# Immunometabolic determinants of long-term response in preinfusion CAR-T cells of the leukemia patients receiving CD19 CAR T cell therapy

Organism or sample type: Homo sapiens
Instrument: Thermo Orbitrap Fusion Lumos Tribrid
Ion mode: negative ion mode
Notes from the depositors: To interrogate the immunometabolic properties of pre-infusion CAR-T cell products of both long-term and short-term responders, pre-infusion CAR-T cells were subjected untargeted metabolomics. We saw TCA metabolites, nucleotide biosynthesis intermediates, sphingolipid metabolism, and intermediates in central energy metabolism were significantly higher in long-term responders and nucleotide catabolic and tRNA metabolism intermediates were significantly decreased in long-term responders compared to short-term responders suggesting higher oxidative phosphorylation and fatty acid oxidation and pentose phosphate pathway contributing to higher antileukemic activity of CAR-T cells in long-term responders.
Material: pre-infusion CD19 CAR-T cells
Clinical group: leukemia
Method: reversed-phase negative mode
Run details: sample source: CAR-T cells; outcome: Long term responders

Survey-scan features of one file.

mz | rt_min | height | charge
313.029 | 7.81 | 6.0e4 | -
197.156 | 7.81 | 5.8e4 | -
365.042 | 7.81 | 5.4e4 | -
327.008 | 7.82 | 2.2e5 | -
411.047 | 7.82 | 1.1e5 | -
325.029 | 7.82 | 9.5e4 | -
415.041 | 7.82 | 6.4e4 | -
263.012 | 7.83 | 1.5e5 | -
313.239 | 7.83 | 7.7e4 | -
503.036 | 7.83 | 6.8e4 | -
357.036 | 7.83 | 6.5e4 | -
287.033 | 7.83 | 5.6e4 | -
142.993 | 7.83 | 5.1e4 | -
331.020 | 7.84 | 1.4e5 | -
385.011 | 7.85 | 3.0e5 | -
357.017 | 7.85 | 2.8e5 | -
399.027 | 7.85 | 2.7e5 | -
269.003 | 7.85 | 2.6e5 | -
289.010 | 7.85 | 1.9e5 | -
301.011 | 7.85 | 1.7e5 | -
366.984 | 7.85 | 1.5e5 | -
249.016 | 7.85 | 6.7e4 | -
399.046 | 7.85 | 6.6e4 | -
389.006 | 7.86 | 3.3e5 | -
302.988 | 7.86 | 3.3e5 | -
298.994 | 7.86 | 3.2e5 | -
421.012 | 7.86 | 3.0e5 | -
351.009 | 7.86 | 2.7e5 | -
344.999 | 7.86 | 2.7e5 | -
379.021 | 7.86 | 2.5e5 | -
311.013 | 7.86 | 2.3e5 | -
359.014 | 7.86 | 2.2e5 | -
282.982 | 7.86 | 2.1e5 | -
354.984 | 7.86 | 2.1e5 | -
334.978 | 7.86 | 1.5e5 | -
363.026 | 7.86 | 1.5e5 | -
295.019 | 7.86 | 1.3e5 | -
415.058 | 7.86 | 1.0e5 | -
541.052 | 7.86 | 8.2e4 | -
315.255 | 7.86 | 8.1e4 | -
345.036 | 7.86 | 7.2e4 | -
561.020 | 7.86 | 5.1e4 | -
199.000 | 7.86 | 4.8e4 | -
395.015 | 7.87 | 2.6e5 | -
429.037 | 7.87 | 1.9e5 | -
290.988 | 7.87 | 1.9e5 | -
397.031 | 7.87 | 1.9e5 | -
393.036 | 7.87 | 1.0e5 | -
178.292 | 7.87 | 9.9e4 | -
431.053 | 7.87 | 7.7e4 | -
827.567 | 7.87 | 7.6e4 | -
421.050 | 7.87 | 6.9e4 | -
388.030 | 7.87 | 6.0e4 | -
425.024 | 7.88 | 2.0e5 | -
371.033 | 7.88 | 1.1e5 | -
509.045 | 7.88 | 9.3e4 | -
128.997 | 7.88 | 6.7e4 | -
187.942 | 7.88 | 6.6e4 | -
199.020 | 7.88 | 6.4e4 | -
605.027 | 7.88 | 6.2e4 | -
368.999 | 7.89 | 3.0e5 | -
350.989 | 7.89 | 3.0e5 | -
365.005 | 7.89 | 2.9e5 | -
403.021 | 7.89 | 2.7e5 | -
324.993 | 7.89 | 2.5e5 | -
327.025 | 7.89 | 1.4e5 | -
351.026 | 7.89 | 1.1e5 | -
344.980 | 7.89 | 9.7e4 | -
373.030 | 7.89 | 9.4e4 | -
371.015 | 7.90 | 2.7e5 | -
309.172 | 7.90 | 2.6e5 | -
349.011 | 7.90 | 2.2e5 | -
368.980 | 7.90 | 1.1e5 | -
395.052 | 7.90 | 6.4e4 | -
595.023 | 7.90 | 5.7e4 | -
232.985 | 7.90 | 2.3e5 | -
433.049 | 7.90 | 2.0e5 | -
270.982 | 7.90 | 1.6e5 | -
543.011 | 7.90 | 8.5e4 | -
555.010 | 7.91 | 5.5e4 | -
330.983 | 7.92 | 1.5e5 | -
258.053 | 7.92 | 1.2e5 | -
381.036 | 7.93 | 1.4e5 | -
413.043 | 7.93 | 1.3e5 | -
257.004 | 7.93 | 7.8e4 | -
166.994 | 7.93 | 6.0e4 | -
397.011 | 7.94 | 3.3e5 | -
375.008 | 7.94 | 3.3e5 | -
406.996 | 7.94 | 2.9e5 | -
307.001 | 7.94 | 2.8e5 | -
808.313 | 7.94 | 2.1e5 | -
202.039 | 7.94 | 1.9e5 | -
202.121 | 7.94 | 1.2e5 | -
194.083 | 7.94 | 8.5e4 | -
201.908 | 7.94 | 8.1e4 | -
406.021 | 7.94 | 7.5e4 | -
202.144 | 7.94 | 7.3e4 | -
437.043 | 7.94 | 7.1e4 | -
443.053 | 7.95 | 9.4e4 | -
417.037 | 7.96 | 1.4e5 | -
425.104 | 7.96 | 1.1e5 | -
445.049 | 7.96 | 9.9e4 | -
363.008 | 7.97 | 3.3e5 | -
431.033 | 7.97 | 2.1e5 | -
457.031 | 7.97 | 2.0e5 | -
362.989 | 7.97 | 1.9e5 | -
398.990 | 7.97 | 1.7e5 | -
389.024 | 7.97 | 1.6e5 | -
383.032 | 7.97 | 1.5e5 | -
477.038 | 7.97 | 1.4e5 | -
359.033 | 7.97 | 9.6e4 | -
575.017 | 7.97 | 7.6e4 | -
492.994 | 7.97 | 6.7e4 | -
591.049 | 7.97 | 6.6e4 | -
416.982 | 7.97 | 5.5e4 | -
331.002 | 7.98 | 2.5e5 | -
411.027 | 7.98 | 1.7e5 | -
202.126 | 7.98 | 1.0e5 | -
346.977 | 7.98 | 8.4e4 | -
503.054 | 8.00 | 6.8e4 | -
204.990 | 8.01 | 6.4e4 | -
202.115 | 8.02 | 1.9e5 | -
154.064 | 8.02 | 1.4e5 | -
187.942 | 8.02 | 6.8e4 | -
329.004 | 8.03 | 3.1e5 | -
415.039 | 8.03 | 1.0e5 | -
118.925 | 8.03 | 7.8e4 | -
537.040 | 8.03 | 7.1e4 | -
516.994 | 8.03 | 6.4e4 | -
377.005 | 8.04 | 2.9e5 | -
388.986 | 8.04 | 1.9e5 | -
336.974 | 8.04 | 1.1e5 | -
255.027 | 8.04 | 8.5e4 | -
313.239 | 8.05 | 1.7e5 | -
364.986 | 8.05 | 1.5e5 | -
455.034 | 8.05 | 1.4e5 | -
425.043 | 8.05 | 8.5e4 | -
475.060 | 8.05 | 7.1e4 | -
407.015 | 8.06 | 2.6e5 | -
465.037 | 8.06 | 1.1e5 | -
164.997 | 8.06 | 5.8e4 | -
447.028 | 8.07 | 3.0e5 | -
378.984 | 8.07 | 1.3e5 | -
271.192 | 8.08 | 2.1e5 | -
410.990 | 8.08 | 1.8e5 | -
591.049 | 8.08 | 8.2e4 | -
547.042 | 8.08 | 7.1e4 | -
126.905 | 8.08 | 6.2e4 | -
377.024 | 8.09 | 1.7e5 | -
405.036 | 8.09 | 8.3e4 | -
537.039 | 8.09 | 7.7e4 | -
526.997 | 8.09 | 6.4e4 | -
285.208 | 8.10 | 3.1e5 | -
386.990 | 8.10 | 2.2e5 | -
489.037 | 8.10 | 1.4e5 | -
493.050 | 8.10 | 1.3e5 | -
447.065 | 8.10 | 8.2e4 | -
357.036 | 8.10 | 7.3e4 | -
451.040 | 8.11 | 3.1e5 | -
293.176 | 8.11 | 2.5e5 | -
401.023 | 8.11 | 2.2e5 | -
343.020 | 8.11 | 2.1e5 | -
391.021 | 8.11 | 1.8e5 | -
443.034 | 8.11 | 1.4e5 | -
449.044 | 8.11 | 1.3e5 | -
427.041 | 8.11 | 1.0e5 | -
423.046 | 8.11 | 8.3e4 | -
403.002 | 8.12 | 3.1e5 | -
439.021 | 8.12 | 2.4e5 | -
424.987 | 8.12 | 1.7e5 | -
375.026 | 8.12 | 1.5e5 | -
202.119 | 8.12 | 1.3e5 | -
852.577 | 8.12 | 7.8e4 | -
379.039 | 8.12 | 6.0e4 | -
367.002 | 8.13 | 2.7e5 | -
392.981 | 8.13 | 1.7e5 | -
409.031 | 8.13 | 1.3e5 | -
497.062 | 8.13 | 1.0e5 | -
503.053 | 8.13 | 6.5e4 | -
409.011 | 8.14 | 2.5e5 | -
457.049 | 8.14 | 7.1e4 | -
445.012 | 8.15 | 3.0e5 | -
439.003 | 8.15 | 2.9e5 | -
392.999 | 8.15 | 2.9e5 | -
382.996 | 8.15 | 2.8e5 | -
427.002 | 8.15 | 2.7e5 | -
387.008 | 8.15 | 2.5e5 | -
461.006 | 8.15 | 2.4e5 | -
483.046 | 8.15 | 2.1e5 | -
345.017 | 8.15 | 2.1e5 | -
266.987 | 8.15 | 1.8e5 | -
421.030 | 8.15 | 1.8e5 | -
423.027 | 8.15 | 1.6e5 | -
808.286 | 8.15 | 1.6e5 | -
521.044 | 8.15 | 1.3e5 | -
481.050 | 8.15 | 9.7e4 | -
129.020 | 8.15 | 7.9e4 | -
166.994 | 8.15 | 6.2e4 | -
447.009 | 8.16 | 3.2e5 | -
394.996 | 8.16 | 3.0e5 | -
